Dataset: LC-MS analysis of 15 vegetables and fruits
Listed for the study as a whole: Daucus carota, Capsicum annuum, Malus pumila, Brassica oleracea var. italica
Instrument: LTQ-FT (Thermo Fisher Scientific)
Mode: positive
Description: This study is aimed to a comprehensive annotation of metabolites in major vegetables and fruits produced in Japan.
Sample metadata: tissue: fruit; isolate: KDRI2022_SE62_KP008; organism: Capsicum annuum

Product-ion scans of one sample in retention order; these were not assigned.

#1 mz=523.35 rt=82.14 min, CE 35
                 m/e relative abundance %
=========================================
              183.97                   76
              184.99                   47
              186.02                   50
              187.01                   16
              503.37                   11
              504.68                   14
              505.38                  100

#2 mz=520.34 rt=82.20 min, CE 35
                 m/e relative abundance %
=========================================
              183.98                  100
              502.43                   66

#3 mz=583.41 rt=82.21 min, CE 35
                 m/e relative abundance %
=========================================
              206.88                    3
              221.14                   13
              377.37                    5
              385.34                    4
              399.39                    7
              425.29                   10
              477.42                    4
              491.35                  100
              565.38                   15

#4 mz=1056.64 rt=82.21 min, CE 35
                 m/e relative abundance %
=========================================
              518.66                   14
              536.41                   30
              696.48                   23
              719.60                   77
              799.21                   31
              963.47                   98
              990.41                  100
             1023.97                   38

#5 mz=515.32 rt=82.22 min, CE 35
                 m/e relative abundance %
=========================================
              261.37                   11
              293.08                    8
              350.32                   11
              353.23                   47
              363.31                   22
              371.32                   29
              392.15                   17
              419.08                    7
              436.12                   14
              441.68                    7
              445.45                   13
              461.70                   23
              469.87                   18
              479.29                   32
              493.56                   20
              497.34                  100
              498.52                   10
              515.20                   10

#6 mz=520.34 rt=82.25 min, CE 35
                 m/e relative abundance %
=========================================
              183.95                  100
              502.38                   56

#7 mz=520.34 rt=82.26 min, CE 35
                 m/e relative abundance %
=========================================
              183.97                  100
              184.98                   44
              185.98                   24
              502.80                    7
              503.55                   20
              504.42                   85

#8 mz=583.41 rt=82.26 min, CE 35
                 m/e relative abundance %
=========================================
              209.14                    4
              221.14                   15
              247.21                    4
              377.19                    3
              385.33                    6
              399.35                    4
              425.44                   11
              477.43                    6
              491.35                  100
              565.43                   19

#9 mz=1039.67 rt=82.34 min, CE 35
                 m/e relative abundance %
=========================================
              502.34                   43
              520.26                  100
              534.25                    6
              703.31                   12
              980.45                    3

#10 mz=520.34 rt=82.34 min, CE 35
                 m/e relative abundance %
=========================================
              183.98                  100
              184.96                   42
              186.00                   32
              502.34                    4
              503.64                   12
              504.39                   93

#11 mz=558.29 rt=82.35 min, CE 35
                 m/e relative abundance %
=========================================
              499.17                  100

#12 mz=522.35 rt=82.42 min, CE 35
                 m/e relative abundance %
=========================================
              183.98                  100
              184.94                   39
              185.95                   27
              502.55                    5
              503.37                   21
              504.40                   86

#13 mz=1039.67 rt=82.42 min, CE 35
                 m/e relative abundance %
=========================================
              502.42                   49
              520.31                  100
              534.39                    7
              703.25                   11

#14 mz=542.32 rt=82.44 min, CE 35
                 m/e relative abundance %
=========================================
              483.35                  100

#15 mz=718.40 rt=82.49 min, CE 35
                 m/e relative abundance %
=========================================
              216.73                   10
              230.99                  100
              248.44                   21
              249.07                   44
              267.22                   31
              273.07                   13
              325.40                   12
              374.87                   17
              392.98                   35
              411.03                   22
              445.93                   21
              455.08                   11
              467.29                   11
              526.47                   12
              561.03                   16
              660.73                   11
              683.23                   21
              700.87                   27

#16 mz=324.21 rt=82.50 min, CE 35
                 m/e relative abundance %
=========================================
              212.09                    3
              268.10                  100

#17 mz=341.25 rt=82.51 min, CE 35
                 m/e relative abundance %
=========================================
              247.14                    4
              307.21                    9
              325.19                  100

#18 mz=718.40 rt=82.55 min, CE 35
                 m/e relative abundance %
=========================================
              203.02                   25
              217.09                   11
              231.00                   62
              245.09                    9
              248.92                  100
              273.13                   24
              315.16                   10
              321.71                   35
              383.03                   22
              392.94                   77
              407.47                   10
              410.69                   18
              446.12                   17
              516.25                   11
              539.36                   37
              593.58                    9
              699.47                   17
              700.36                   20

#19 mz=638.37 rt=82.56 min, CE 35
                 m/e relative abundance %
=========================================
              275.21                    5
              281.10                    8
              289.23                    4
              312.87                    4
              317.38                    4
              370.99                  100
              408.20                    3
              512.35                    3
              533.14                    4
              544.18                    4
              575.31                    7
              580.54                    9
              595.53                    4
              596.31                    3
              602.17                    3
              603.05                   13
              620.17                   30
              621.20                   11

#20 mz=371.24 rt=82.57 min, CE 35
                 m/e relative abundance %
=========================================
              126.85                   28
              132.96                   10
              134.93                   11
              144.94                   48
              191.08                   28
              209.14                   45
              227.08                   25
              263.27                    9
              277.27                   10
              281.29                   11
              289.31                   13
              293.25                   11
              299.23                   27
              305.21                   43
              317.25                   89
              335.31                   43
              353.29                  100
              355.10                   25

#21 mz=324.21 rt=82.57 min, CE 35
                 m/e relative abundance %
=========================================
              212.10                    4
              268.10                  100

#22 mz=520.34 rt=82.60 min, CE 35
                 m/e relative abundance %
=========================================
              183.99                  100
              502.47                   63

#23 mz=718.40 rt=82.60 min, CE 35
                 m/e relative abundance %
=========================================
              217.14                    8
              230.91                   51
              248.89                  100
              273.22                   29
              290.05                   16
              342.24                    6
              357.05                   11
              375.08                    7
              392.87                   64
              410.76                   40
              411.39                    8
              446.03                   18
              485.31                   13
              521.18                   11
              681.78                    9
              699.59                   21
              700.34                    9
              701.31                   20

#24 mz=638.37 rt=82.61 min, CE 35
                 m/e relative abundance %
=========================================
              209.12                    4
              221.31                    4
              307.21                    7
              317.23                   10
              335.03                    3
              353.14                    7
              365.30                    4
              371.08                  100
              404.81                    4
              550.34                    7
              575.31                   13
              580.34                    4
              595.22                    5
              606.91                    5
              610.30                    4
              619.60                    4
              620.39                   10
              621.39                    7

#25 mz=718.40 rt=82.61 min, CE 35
                 m/e relative abundance %
=========================================
              230.93                   59
              248.81                  100
              249.88                   27
              273.20                   29
              330.12                   16
              368.82                   28
              392.87                   42
              393.79                   26
              410.88                   30
              443.51                   14
              477.64                   19
              521.16                   23
              539.33                   21
              629.00                   18
              656.77                   32
              675.50                   21
              700.57                   29
              701.47                   38

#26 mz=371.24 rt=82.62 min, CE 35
                 m/e relative abundance %
=========================================
              108.88                   10
              126.95                   22
              134.99                   11
              144.92                   54
              189.11                   10
              191.20                   20
              207.19                   10
              209.17                   52
              227.07                   23
              275.17                    9
              277.21                    9
              299.26                   17
              305.26                   36
              317.28                  100
              335.21                   23
              353.24                   91
              354.99                   24
              362.54                   13

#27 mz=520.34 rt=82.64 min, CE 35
                 m/e relative abundance %
=========================================
              183.96                  100
              502.37                   63

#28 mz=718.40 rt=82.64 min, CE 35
                 m/e relative abundance %
=========================================
              217.21                   10
              230.99                   17
              248.96                  100
              249.87                   28
              273.28                   23
              274.24                    9
              314.68                    8
              375.21                   21
              392.98                   55
              393.98                   19
              398.07                    9
              410.90                   22
              412.03                   19
              439.45                   12
              445.90                    9
              497.55                   10
              700.21                   16
              701.03                   15

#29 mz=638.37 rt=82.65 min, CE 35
                 m/e relative abundance %
=========================================
              317.22                    4
              332.58                    5
              371.04                  100
              483.43                    3
              516.55                    6
              592.33                    3
              603.00                    9
              614.87                    4
              619.96                   10

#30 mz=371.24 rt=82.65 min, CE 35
                 m/e relative abundance %
=========================================
              126.94                   26
              135.08                   11
              144.86                   29
              189.03                    7
              191.15                   27
              207.07                   10
              209.17                   50
              227.02                   18
              277.34                   11
              289.30                    9
              299.23                   19
              305.20                   24
              317.17                  100
              335.29                   31
              352.77                   14
              353.39                   52
              355.22                    9
              362.51                    7

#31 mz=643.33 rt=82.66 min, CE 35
                 m/e relative abundance %
=========================================
              272.88                    4
              393.24                  100
              411.20                    5

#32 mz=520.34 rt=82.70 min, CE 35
                 m/e relative abundance %
=========================================
              183.96                  100
              502.38                   69

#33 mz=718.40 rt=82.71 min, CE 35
                 m/e relative abundance %
=========================================
              230.94                   44
              232.16                   12
              248.90                  100
              249.86                   28
              273.24                   10
              340.14                   14
              375.14                   14
              393.15                   39
              393.88                   16
              399.44                   13
              410.76                   29
              423.19                    9
              446.15                   32
              447.14                   11
              501.20                   10
              682.79                   10
              700.95                   11
              701.83                   10

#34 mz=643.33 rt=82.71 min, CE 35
                 m/e relative abundance %
=========================================
              273.15                    5
              393.24                  100
              411.27                    5

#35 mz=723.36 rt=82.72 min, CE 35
                 m/e relative abundance %
=========================================
              347.10                    8
              407.20                   41
              433.16                    5
              449.17                   10
              451.18                  100
              679.39                   29

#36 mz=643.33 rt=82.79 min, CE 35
                 m/e relative abundance %
=========================================
              273.00                    5
              393.26                  100
              411.18                    4
              625.33                    4

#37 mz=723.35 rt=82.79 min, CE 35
                 m/e relative abundance %
=========================================
              347.19                    8
              389.12                    5
              405.10                    3
              407.12                   39
              433.12                    7
              449.18                    8
              451.12                  100
              679.47                   35

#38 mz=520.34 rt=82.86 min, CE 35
                 m/e relative abundance %
=========================================
              183.98                  100
              185.01                   23
              503.35                   83

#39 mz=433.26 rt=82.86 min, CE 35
                 m/e relative abundance %
=========================================
              135.01                    4
              147.04                    9
              164.93                    3
              215.14                   21
              233.24                   33
              251.09                  100
              269.07                   22
              415.12                   32
              416.13                    4

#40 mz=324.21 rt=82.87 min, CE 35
                 m/e relative abundance %
=========================================
              212.00                    5
              268.12                  100

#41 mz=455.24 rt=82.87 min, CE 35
                 m/e relative abundance %
=========================================
              291.22                  100
              437.37                    5

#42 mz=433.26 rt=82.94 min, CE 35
                 m/e relative abundance %
=========================================
              146.97                    6
              150.94                    6
              154.92                    5
              164.97                    3
              215.14                   24
              233.20                   27
              251.14                  100
              269.13                   30
              271.03                    3
              397.30                    5
              415.28                   22

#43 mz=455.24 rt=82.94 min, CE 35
                 m/e relative abundance %
=========================================
              291.13                  100
              409.17                    4
              436.54                    5
              437.30                    7

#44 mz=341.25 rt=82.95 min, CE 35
                 m/e relative abundance %
=========================================
              307.18                    6
              325.23                  100

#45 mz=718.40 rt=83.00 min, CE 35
                 m/e relative abundance %
=========================================
              231.02                   40
              249.01                  100
              290.23                   31
              323.21                   32
              335.15                   54
              340.39                   34
              374.50                   39
              393.03                   81
              410.54                  100
              423.63                   35
              494.97                   27
              520.96                   50
              521.63                   42
              655.81                   40
              671.95                   29
              688.01                   33
              699.77                   42
              700.51                   48

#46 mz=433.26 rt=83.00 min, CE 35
                 m/e relative abundance %
=========================================
              136.95                    7
              146.97                    8
              164.98                    3
              169.12                    3
              215.20                   32
              233.11                   33
              251.16                  100
              269.05                   29
              414.45                    7
              415.16                   25
              423.93                    3

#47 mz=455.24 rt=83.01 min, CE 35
                 m/e relative abundance %
=========================================
              291.24                  100
              314.37                    3
              437.20                    9

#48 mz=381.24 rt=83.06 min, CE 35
                 m/e relative abundance %
=========================================
              308.31                    5
              335.40                    4
              345.26                    4
              363.25                  100
              364.24                    5

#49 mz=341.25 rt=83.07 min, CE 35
                 m/e relative abundance %
=========================================
              135.09                    4
              135.94                    3
              247.24                    3
              248.28                    4
              306.35                    4
              323.45                    5
              324.25                  100

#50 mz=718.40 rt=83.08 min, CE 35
                 m/e relative abundance %
=========================================
              235.30                   30
              249.03                   61
              281.17                   52
              293.57                   29
              331.14                   53
              369.53                   23
              384.12                   34
              389.52                   30
              392.86                   25
              397.39                   73
              411.10                   56
              446.32                   45
              655.17                   36
              667.59                   54
              683.47                   34
              695.10                   53
              699.35                   47
              700.32                  100

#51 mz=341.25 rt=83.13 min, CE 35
                 m/e relative abundance %
=========================================
              307.24                    7
              325.25                  100

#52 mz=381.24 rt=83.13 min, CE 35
                 m/e relative abundance %
=========================================
              308.38                    7
              363.23                  100
              364.33                    5

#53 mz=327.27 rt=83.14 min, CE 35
                 m/e relative abundance %
=========================================
              141.68                    3
              214.10                    6
              228.24                    4
              250.25                   11
              282.19                    6
              292.32                    5
              310.17                  100

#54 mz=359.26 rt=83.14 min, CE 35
                 m/e relative abundance %
=========================================
              132.94                    4
              247.20                    8
              251.27                   18
              265.30                   12
              323.20                    5
              340.76                   21
              341.39                  100

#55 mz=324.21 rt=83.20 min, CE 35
                 m/e relative abundance %
=========================================
              212.13                    3
              268.08                  100

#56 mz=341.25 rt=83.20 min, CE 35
                 m/e relative abundance %
=========================================
              247.20                    3
              307.11                    6
              325.27                  100

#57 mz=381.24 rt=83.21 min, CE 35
                 m/e relative abundance %
=========================================
              279.28                    3
              308.34                    5
              335.13                    3
              345.28                    3
              363.23                  100
              364.29                    4

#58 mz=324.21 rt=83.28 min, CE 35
                 m/e relative abundance %
=========================================
              212.04                    4
              268.13                  100

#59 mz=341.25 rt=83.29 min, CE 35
                 m/e relative abundance %
=========================================
              307.22                    8
              325.22                  100

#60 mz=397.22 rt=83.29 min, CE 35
                 m/e relative abundance %
=========================================
              179.02                    4
              209.11                    5
              242.98                    6
              269.33                    5
              302.81                    8
              311.32                   10
              324.30                    6
              337.25                    7
              351.20                   10
              353.39                    6
              355.17                    5
              361.36                    5
              374.43                    5
              378.36                   17
              379.33                  100
              380.35                    5
              383.44                    4
              388.09                    4

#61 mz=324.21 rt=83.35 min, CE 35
                 m/e relative abundance %
=========================================
              212.03                    3
              268.11                  100

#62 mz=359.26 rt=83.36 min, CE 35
                 m/e relative abundance %
=========================================
              251.24                   15
              265.27                    5
              315.19                    3
              323.18                    7
              341.19                  100

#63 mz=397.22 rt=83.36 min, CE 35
                 m/e relative abundance %
=========================================
              149.10                    4
              178.82                    6
              209.05                    4
              213.03                    5
              268.61                    6
              288.21                    4
              297.23                    7
              309.23                    4
              321.12                    7
              325.39                    5
              333.67                    5
              337.11                    4
              351.28                    8
              353.15                    4
              361.32                    6
              378.39                   19
              379.23                  100
              380.36                   10

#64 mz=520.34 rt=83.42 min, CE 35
                 m/e relative abundance %
=========================================
              183.98                   20
              184.94                    7
              185.95                    7
              502.36                    4
              504.31                  100

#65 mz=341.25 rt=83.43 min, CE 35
                 m/e relative abundance %
=========================================
              248.29                    4
              324.25                  100

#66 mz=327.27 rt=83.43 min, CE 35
                 m/e relative abundance %
=========================================
              214.10                    5
              228.16                    4
              249.13                    3
              250.19                    7
              253.84                    4
              282.18                    8
              292.26                    5
              310.18                  100
              311.00                    5

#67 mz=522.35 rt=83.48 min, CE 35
                 m/e relative abundance %
=========================================
              183.97                   20
              184.94                    9
              186.03                    5
              504.29                  100

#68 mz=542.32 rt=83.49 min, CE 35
                 m/e relative abundance %
=========================================
              483.28                  100
              524.30                    4

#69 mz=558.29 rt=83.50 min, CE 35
                 m/e relative abundance %
=========================================
              461.29                    4
              495.49                    3
              499.21                  100
              540.07                   11
              541.19                    4

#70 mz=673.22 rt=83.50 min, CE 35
                 m/e relative abundance %
=========================================
              281.12                   38
              284.99                   46
              344.15                   17
              383.40                   29
              457.31                   25
              480.36                   50
              523.12                   17
              529.65                   22
              550.73                   27
              615.28                   33
              618.93                   29
              627.15                   66
              629.65                   23
              631.57                   33
              637.20                   31
              654.67                  100
              655.76                   33
              656.53                   22

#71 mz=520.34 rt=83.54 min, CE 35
                 m/e relative abundance %
=========================================
              183.97                   30
              502.35                  100

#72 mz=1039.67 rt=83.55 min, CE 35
                 m/e relative abundance %
=========================================
              502.35                   32
              520.33                  100
              534.35                    6
              623.27                   10

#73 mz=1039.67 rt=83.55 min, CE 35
                 m/e relative abundance %
=========================================
              502.29                   38
              503.45                   12
              520.34                  100
              521.34                   33
              534.45                    7
              535.37                    3
              623.26                    8
              624.38                    3

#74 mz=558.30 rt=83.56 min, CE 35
                 m/e relative abundance %
=========================================
              499.20                  100
              539.65                    4
